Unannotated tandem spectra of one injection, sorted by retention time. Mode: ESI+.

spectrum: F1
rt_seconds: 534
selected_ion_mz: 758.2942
mass: [563.071,355.071,579.103,489.055,299.062,359.024,400.987,475.003,326.961,297.084,415.033,225.044,344.971,149.045]
rel_int: [100,89,89,73,66,56,55,51,48,37,37,36,35,35]

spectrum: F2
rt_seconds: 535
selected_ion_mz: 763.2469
mass: [763.252,761.225,149.044,490.057,581.100,355.067,402.984,281.057,207.032,299.062,489.055,360.031,147.066,401.987]
rel_int: [100,24,20,18,17,17,14,13,13,13,13,12,11,11]

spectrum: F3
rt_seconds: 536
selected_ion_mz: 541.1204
mass: [541.121,301.061,505.107,300.062,225.042,417.031,419.039,346.975,281.055,299.071,267.020,167.054,506.108,226.040]
rel_int: [100,7,5,4,4,3,2,2,2,2,2,2,2,1]

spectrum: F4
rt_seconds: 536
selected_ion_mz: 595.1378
mass: [299.061,355.069,225.044,300.062,223.062,281.054,356.069,266.998,297.084,207.034,191.002,209.011,285.007,283.035]
rel_int: [100,58,53,28,28,22,21,21,20,19,16,14,14,14]

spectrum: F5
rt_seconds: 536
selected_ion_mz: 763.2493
mass: [763.249,299.060,491.055,420.996,402.977,419.996,149.045,490.058,761.266,400.987,418.999,401.989,285.011,581.097]
rel_int: [100,14,14,11,9,9,9,8,6,6,6,6,5,5]

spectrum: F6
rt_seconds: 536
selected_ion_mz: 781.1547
mass: [781.155,131.052,240.095,777.259,779.199,743.151,429.086,149.040,778.261,779.257,151.042,222.084,353.111,181.071]
rel_int: [100,18,14,14,9,8,8,8,6,6,5,5,5,5]

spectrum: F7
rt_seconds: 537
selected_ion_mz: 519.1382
mass: [299.061,225.042,223.063,281.051,415.038,300.062,149.045,167.055,344.978,266.999,147.064,283.032,301.059,207.032]
rel_int: [100,41,34,28,27,26,25,24,17,14,14,13,12,12]

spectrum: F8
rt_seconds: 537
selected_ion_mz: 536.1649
mass: [299.062,415.038,149.044,281.050,503.107,300.062,167.055,504.108,225.043,301.059,359.028,239.095,147.066,344.975]
rel_int: [100,29,24,24,23,20,17,13,13,12,12,11,11,10]

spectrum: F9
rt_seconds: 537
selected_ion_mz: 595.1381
mass: [299.061,225.043,355.070,223.062,300.062,207.033,285.009,297.082,281.049,283.032,266.997,356.069,209.013,357.066]
rel_int: [100,62,47,34,29,23,23,23,22,18,16,16,13,11]

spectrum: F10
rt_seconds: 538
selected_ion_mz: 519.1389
mass: [299.061,149.045,415.037,167.055,281.051,225.042,344.976,300.062,223.064,301.060,147.065,359.028,239.095,267.000]
rel_int: [100,41,33,30,25,23,23,22,17,14,14,14,12,11]

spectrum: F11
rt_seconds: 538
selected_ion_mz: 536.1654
mass: [299.061,415.038,300.060,149.044,503.106,281.050,167.055,416.035,359.027,283.030,225.043,147.066,504.109,266.998]
rel_int: [100,35,29,25,22,21,20,14,12,12,12,11,11,10]

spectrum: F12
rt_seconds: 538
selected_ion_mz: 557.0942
mass: [557.095,111.113,124.083,209.003,371.080,535.497,157.091,415.035,88.046,299.066,362.990,109.095,275.067,515.315]
rel_int: [100,3,3,3,3,3,2,2,2,2,2,2,2,2]

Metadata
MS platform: maXis
Sample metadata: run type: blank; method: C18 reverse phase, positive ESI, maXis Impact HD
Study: HMP cultures full set
Accession: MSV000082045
